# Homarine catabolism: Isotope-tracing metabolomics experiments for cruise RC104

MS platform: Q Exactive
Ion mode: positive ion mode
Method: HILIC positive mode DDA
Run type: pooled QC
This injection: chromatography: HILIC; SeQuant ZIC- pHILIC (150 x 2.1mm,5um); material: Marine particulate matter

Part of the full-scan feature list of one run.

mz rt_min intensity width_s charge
143.0814 8.67 8.2e6 17 1
97.0764 8.67 4.1e5 18 1
175.1076 8.67 1.7e5 25 1
225.0205 8.67 7.2e4 50 -
178.1072 8.71 2.3e6 19 1
181.1214 8.71 9.0e4 22 -
180.1243 8.71 6.3e4 21 -
139.0501 8.74 3.0e5 21 1
128.0706 8.74 6.3e4 31 -
197.1144 8.74 6.1e4 14 -
162.1123 8.78 1.4e6 18 1
148.0967 8.81 1.0e6 30 1
152.0565 8.83 1.8e6 19 1
104.0709 8.83 1.5e6 177 1
146.1174 8.89 3.0e5 17 1
168.0687 8.89 1.3e5 20 -
144.1018 8.89 1.1e5 16 1
236.1490 8.91 2.0e6 19 1
184.9558 8.94 7.5e4 48 -
283.9063 8.94 6.0e4 38 -
121.0319 8.96 4.9e6 16 1
225.9823 8.96 3.4e5 48 1
180.1018 9.02 2.9e5 16 1
189.1232 9.02 1.8e5 16 1
165.0579 9.02 1.3e5 17 -
129.1023 9.02 9.6e4 19 -
160.0967 9.05 8.0e5 19 1
186.9537 9.07 7.7e4 48 1
166.0861 9.09 1.0e5 17 -
146.0811 9.34 1.4e5 18 1
155.0814 9.37 4.1e6 15 1
239.0211 9.42 6.8e4 43 -
141.0508 9.46 1.4e6 114 -
146.1174 9.46 2.4e5 17 1
106.0865 9.49 6.3e5 21 1
181.0307 9.49 3.9e5 105 -
158.1175 9.49 1.2e5 30 1
313.0000 9.49 1.1e5 46 1
199.0413 9.49 5.8e4 47 -
82.0143 9.51 2.1e5 75 -
183.0283 9.51 1.0e5 108 -
143.0484 9.54 1.9e5 112 -
116.0707 9.56 7.5e6 17 1
70.0658 9.56 5.2e5 18 1
117.0741 9.56 4.1e5 15 1
117.0678 9.56 6.2e4 15 -
142.0516 9.63 1.8e5 107 -
198.0889 9.65 8.4e4 17 -
194.1175 9.65 6.7e4 217 -
152.0705 9.72 1.4e5 19 1
155.0103 9.72 1.1e5 48 -
144.1018 9.74 1.3e6 16 1
198.9968 9.79 6.9e4 35 -
82.0143 9.81 1.5e5 7 -
134.0811 9.84 3.9e5 40 -
142.0862 9.84 1.4e5 18 -
174.1488 9.84 6.9e4 18 -
246.0970 9.88 7.5e4 44 -
132.1019 9.95 1.9e7 17 1
143.0814 9.95 1.0e6 17 1
166.0861 9.95 2.6e5 16 1
133.0989 9.97 8.5e4 17 -
82.0143 9.99 1.5e5 24 -
160.0967 10.01 4.8e5 17 1
145.0607 10.01 1.2e5 42 -
148.0425 10.06 1.3e5 17 -
134.6420 10.13 9.3e4 7 -
135.4544 10.13 8.8e4 4 -
135.0181 10.16 6.3e4 7 -
60.0451 10.20 6.3e4 22 -
135.0473 10.22 9.0e7 16 1
136.0467 10.22 7.1e5 16 -
63.0270 10.22 2.1e5 16 -
102.0342 10.22 8.1e4 45 -
182.0811 10.24 1.4e5 29 1
135.4533 10.24 1.2e5 5 -
82.5376 10.24 1.1e5 60 -
162.1124 10.26 2.0e6 23 1
134.6421 10.26 1.2e5 10 -
757.0161 10.26 5.8e4 33 -
209.9870 10.28 6.4e4 18 -
146.1174 10.30 2.5e6 18 1
137.0518 10.30 2.9e5 12 -
160.1331 10.30 1.5e5 18 -
135.4545 10.30 7.7e4 12 -
100.0397 10.34 1.3e5 17 -
82.0143 10.34 1.1e5 10 -
129.0659 10.37 1.2e7 16 1
236.1490 10.39 7.3e6 18 1
130.0629 10.39 1.4e5 15 1
144.0654 10.39 1.1e5 27 -
161.0920 10.41 3.4e5 27 1
873.0745 10.41 9.2e4 40 -
237.1462 10.43 6.7e4 17 -
197.0075 10.46 8.6e4 35 -
187.1076 10.47 5.9e5 18 1
448.0504 10.47 1.1e5 36 1
164.9597 10.49 1.7e5 78 -
553.0584 10.51 2.5e5 37 -
444.0563 10.51 1.3e5 42 -
213.0983 10.51 9.0e4 45 -
717.0603 10.54 1.4e6 55 1
709.0723 10.54 1.3e6 53 1
446.0533 10.54 1.6e5 43 1
207.9833 10.54 1.6e5 77 1
391.0530 10.54 9.7e4 40 -
874.0730 10.54 9.0e4 37 1
605.0624 10.54 6.5e4 34 -
713.0661 10.56 3.0e6 55 1
711.0691 10.56 2.5e6 55 1
340.0469 10.56 3.9e5 46 -
179.0404 10.56 3.4e5 45 -
177.0434 10.56 3.1e5 50 -
707.0753 10.56 3.0e5 52 -
552.0598 10.56 2.9e5 38 -
336.0528 10.56 2.3e5 46 -
721.0545 10.56 1.9e5 50 1
551.0613 10.56 1.8e5 39 -
181.9862 10.56 1.6e5 74 1
205.9863 10.56 1.4e5 73 -
555.0553 10.56 1.4e5 33 1
285.0467 10.56 1.2e5 49 -
554.0568 10.58 2.0e5 36 -
716.0604 10.58 1.8e5 48 -
342.0439 10.58 1.5e5 46 -
181.0375 10.58 1.0e5 45 -
872.0760 10.58 8.1e4 31 -
499.0564 10.58 8.0e4 43 -
287.0437 10.58 7.4e4 49 -
338.0498 10.60 4.9e5 45 -
195.0763 10.60 1.3e5 15 1
219.9599 10.60 1.2e5 72 -
550.0627 10.60 1.1e5 34 -
393.0500 10.60 8.6e4 46 -
221.9570 10.60 6.9e4 73 -
170.0095 10.63 7.5e4 73 -
185.9805 10.63 6.6e4 73 -
272.1337 10.65 5.3e5 18 1
183.9834 10.65 1.7e5 77 -
255.1072 10.65 1.6e5 16 1
203.0967 10.65 6.9e4 16 -
166.9568 10.67 1.7e5 75 -
217.9629 10.67 8.2e4 73 -
283.0496 10.67 6.9e4 53 -
172.9907 10.70 1.8e5 62 -
168.9539 10.70 6.7e4 73 -
170.9936 10.72 2.4e5 59 -
90.0554 10.85 9.0e4 21 -
289.1391 10.85 5.8e4 16 1
176.1280 10.88 7.8e5 16 1
169.0276 10.88 6.7e4 49 -
141.0063 10.90 5.7e5 75 -
211.9841 10.92 7.3e4 66 -
94.5471 10.95 2.4e5 233 -
195.0104 10.95 1.3e5 81 -
73.5324 10.95 8.4e4 119 -
190.1073 10.96 1.2e5 33 1
164.0916 10.96 7.8e4 22 -
159.0763 10.99 1.3e6 16 1
111.0919 10.99 2.2e5 90 -
156.0324 10.99 2.1e5 51 -
192.1229 10.99 1.3e5 17 -
98.9845 10.99 7.1e4 31 -
247.0575 11.01 4.4e5 31 1
198.0104 11.03 4.3e5 67 -
209.9871 11.03 1.1e5 64 -
153.9838 11.03 6.9e4 79 -
174.0872 11.03 6.9e4 17 -
194.0096 11.05 1.2e6 82 -
196.0067 11.05 9.4e5 78 -
114.5585 11.05 2.1e5 398 -
198.0039 11.05 2.0e5 82 -
252.1439 11.07 7.7e6 17 1
169.0931 11.07 4.3e5 31 -
154.9801 11.07 4.1e5 82 -
162.0760 11.07 1.5e5 32 1
168.0898 11.07 1.0e5 31 -
172.0066 11.09 5.9e4 62 -
141.0063 11.14 6.8e5 13 -
94.5459 11.14 3.2e5 98 -
347.1446 11.14 9.2e4 26 -
156.9774 11.14 8.7e4 77 -
168.9605 11.14 8.1e4 62 -
152.9830 11.16 5.2e5 81 -
158.9810 11.16 1.3e5 63 -
176.0916 11.16 1.2e5 29 1
289.9292 11.18 1.7e5 58 -
82.0143 11.18 1.6e5 41 -
200.0075 11.18 1.3e5 66 -
161.0141 11.18 1.0e5 53 -
181.1083 11.21 6.4e4 17 -
287.9321 11.25 1.2e5 68 -
291.9264 11.25 1.2e5 61 -
179.0735 11.27 3.0e6 17 1
156.9839 11.27 3.7e5 75 1
115.9576 11.27 8.6e4 51 -
117.0548 11.29 2.0e5 17 1
245.1130 11.31 2.1e6 18 1
159.0169 11.31 2.6e5 56 1
141.0063 11.33 8.3e5 16 1
183.0337 11.33 2.3e5 64 -
142.0072 11.33 1.0e5 38 -
102.0342 11.33 9.2e4 60 -
185.0307 11.36 8.1e4 56 -
182.0328 11.38 2.1e6 68 1
198.9968 11.38 1.8e5 12 -
193.0528 11.38 1.8e5 16 -
200.9942 11.38 9.7e4 14 1
186.0275 11.38 8.8e4 57 -
257.9893 11.38 6.2e4 25 -
90.0918 11.40 6.8e5 31 1
240.0220 11.40 1.0e5 192 1
199.9976 11.40 5.9e4 11 -
258.1099 11.42 2.0e6 16 1
120.0657 11.42 1.2e5 26 -
115.1232 11.42 6.6e4 444 -
132.0767 11.45 9.9e5 15 1
104.1073 11.45 9.0e5 22 1
164.0667 11.47 1.1e7 190 1
90.0554 11.47 6.7e5 16 1
60.0645 11.47 1.6e5 128 -
64.0165 11.47 6.4e4 185 -
194.0774 11.47 6.2e4 16 -
159.0764 11.49 9.2e5 15 1
165.0640 11.49 1.0e5 67 -
140.0041 11.49 9.1e4 8 -
314.0004 11.49 8.8e4 183 1
74.0971 11.51 1.5e6 1023 1
197.0083 11.51 3.6e5 183 -
269.0102 11.51 1.4e5 183 -
181.0307 11.53 1.6e6 183 -
165.0676 11.53 1.3e6 190 1
126.0220 11.53 4.9e5 17 -
183.0284 11.53 4.1e5 180 -
148.0426 11.53 1.3e5 13 -
227.0181 11.53 8.2e4 111 -
230.0443 11.53 7.2e4 16 -
437.9964 11.53 6.4e4 56 -
314.9975 11.56 1.2e5 181 -
209.0477 11.58 8.4e5 22 1
147.0762 11.58 1.1e5 4 -
130.0471 11.58 9.1e4 18 -
123.0404 11.60 1.6e7 191 1
124.0412 11.60 2.2e6 190 1
82.0143 11.60 5.2e5 191 1
313.0000 11.60 4.0e5 180 -
239.0212 11.60 2.2e5 181 -
166.0709 11.60 1.0e5 147 -
226.0212 11.60 6.7e4 141 -
282.1181 11.63 7.1e4 18 1
199.0413 11.65 2.2e5 93 -
225.0205 11.67 2.5e5 183 1
201.0389 11.67 6.2e4 183 -
318.1118 11.70 1.0e5 188 -
333.1289 11.72 1.1e6 18 1
84.0118 11.72 8.6e4 47 -
130.0499 11.74 7.3e5 18 1
140.0042 11.74 8.8e4 174 -
147.0763 11.76 1.2e6 18 1
84.0449 11.76 1.5e5 18 -
124.0376 11.76 1.2e5 190 -
132.1019 11.81 1.2e5 15 -
135.0474 11.81 1.2e5 6 -
241.0187 11.83 1.0e5 59 -
146.0923 11.83 7.4e4 17 -
141.0004 11.92 8.1e4 115 -
166.0461 11.95 1.1e6 55 -
360.1497 12.00 8.5e4 25 -
102.0342 12.02 1.3e5 44 -
90.0555 12.07 1.5e5 17 -
104.0709 12.11 7.3e5 22 1
86.0606 12.11 8.7e4 21 -
87.0446 12.11 7.3e4 15 -
84.0119 12.16 7.2e4 5 -
166.0461 12.25 1.0e6 14 -
216.0630 12.25 1.7e5 18 1
106.0502 12.25 1.4e5 19 -
175.0713 12.27 6.4e4 21 -
252.0827 12.29 1.2e5 22 1
211.0563 12.29 1.2e5 22 -
76.0399 12.29 8.8e4 17 -
148.0603 12.31 3.4e6 21 1
130.0499 12.31 7.2e5 21 1
84.0449 12.31 4.4e5 21 1
149.0574 12.31 1.6e5 21 1
154.0741 12.34 2.2e5 21 -
153.0771 12.34 1.9e5 21 -
102.0553 12.36 1.5e5 21 -
84.0118 12.36 9.0e4 31 -
261.1079 12.39 5.9e4 15 1
166.0460 12.46 9.9e5 11 -
336.0955 12.46 1.2e5 20 1
165.0639 12.48 8.8e4 28 -
176.1029 12.50 9.9e4 17 -
184.0732 12.69 1.0e6 28 -
185.0766 12.76 6.1e4 25 -
134.0448 12.83 1.7e5 27 -
166.0460 12.85 1.0e6 28 -
84.0118 12.85 7.7e4 11 -
158.0148 12.88 6.5e4 183 -
98.9845 12.90 7.2e4 31 -
173.0209 12.90 6.5e4 31 -
84.0118 12.92 8.3e4 34 -
434.1865 12.95 9.0e4 16 1
199.0413 12.97 1.7e5 90 1
139.0178 13.09 2.1e6 193 -
165.0639 13.16 8.9e4 76 -
141.0004 13.20 8.4e4 109 -
102.0342 13.48 1.5e5 113 -
62.0608 13.51 2.1e5 195 -
237.9871 13.63 7.3e4 124 -
135.0474 13.65 1.9e5 6 -
118.0864 13.65 1.3e5 6 -
140.0211 13.65 8.9e4 190 -
122.0065 13.74 1.7e5 183 -
155.9817 13.84 1.8e5 183 -
166.0460 13.86 1.0e6 96 -
166.0708 13.88 7.5e4 52 -
116.0021 14.00 7.3e4 184 -
84.0118 14.09 8.2e4 64 -
231.9828 14.30 9.3e4 180 -
165.0639 14.35 7.1e4 31 -
259.1473 14.40 1.1e5 186 -
224.9789 14.45 7.8e4 13 -
95.0495 14.52 5.9e4 10 -
204.9948 14.59 2.6e5 11 -
144.9821 14.59 1.2e5 421 -
73.5324 14.59 7.1e4 42 -
264.0132 14.61 6.9e4 32 -
111.0394 14.63 1.1e5 34 -
711.8907 14.63 8.2e4 15 -
134.0271 14.63 7.4e4 15 -
133.0277 14.66 9.0e6 18 1
317.9907 14.66 7.8e5 24 1
695.9132 14.66 5.1e5 17 1
810.9070 14.66 2.3e5 15 1
481.9031 14.66 2.1e5 17 -
365.0111 14.66 1.7e5 15 -
73.5323 14.66 9.3e4 28 -
232.9907 14.66 9.0e4 17 -
236.9850 14.66 9.0e4 33 -
575.9766 14.66 7.2e4 14 -
248.0214 14.68 4.9e6 17 1
244.0235 14.68 3.4e6 34 1
202.9970 14.68 2.6e6 36 1
465.9255 14.68 1.8e6 20 1
276.9642 14.68 1.7e6 27 1
391.9580 14.68 1.4e6 20 1
363.0152 14.68 1.4e6 14 -
230.9949 14.68 1.0e6 15 -
593.0030 14.68 9.3e5 12 1
478.0092 14.68 8.8e5 14 1
350.9315 14.68 6.8e5 21 1
580.9194 14.68 6.7e5 17 1
707.9970 14.68 5.0e5 15 1
292.9417 14.68 3.8e5 25 -
95.0443 14.68 3.5e5 574 -
245.0243 14.68 3.4e5 34 -
94.5459 14.68 3.0e5 235 -
294.9748 14.68 2.5e5 22 -
822.9908 14.68 1.9e5 12 1
333.9682 14.68 1.8e5 25 1
368.9421 14.68 1.6e5 18 1
82.5376 14.68 1.4e5 299 -
420.9008 14.68 1.3e5 39 -
596.8969 14.68 1.2e5 17 -
494.8683 14.68 1.2e5 29 1
252.9768 14.68 1.1e5 24 -
407.9356 14.68 8.5e4 20 -
103.0507 14.68 8.0e4 30 -
367.9581 14.68 7.8e4 20 1
249.0212 14.68 7.2e4 13 -
134.0248 14.68 7.0e4 17 -
511.8950 14.68 6.3e4 24 1
366.9091 14.70 2.7e5 24 -
122.5472 14.70 1.0e5 42 -
223.0054 14.70 1.0e5 32 -
293.9907 14.70 8.2e4 21 -
469.9183 14.70 6.3e4 21 -
262.0340 14.72 8.1e4 30 1
161.9703 14.72 7.8e4 36 -
252.9642 14.72 5.9e4 21 -
246.0212 14.74 4.3e5 34 -
102.0342 14.74 1.6e5 124 -
137.9831 14.74 1.2e5 28 -
384.9339 14.74 1.1e5 44 1
221.0075 14.76 7.7e5 33 1
260.0010 14.76 5.8e5 34 -
218.9745 14.76 4.0e5 36 -
204.0004 14.76 8.9e4 36 -
84.0643 14.80 8.9e4 305 -
158.0270 14.82 1.7e5 279 -
284.0033 14.94 8.4e4 65 1
95.0495 14.96 6.4e4 33 -
135.0474 15.00 2.4e5 6 -
118.0864 15.00 2.0e5 6 -
348.9669 15.00 1.0e5 71 1
114.5585 15.25 1.2e5 236 -
73.5324 15.40 6.0e4 160 -
166.0460 15.65 9.4e5 20 -
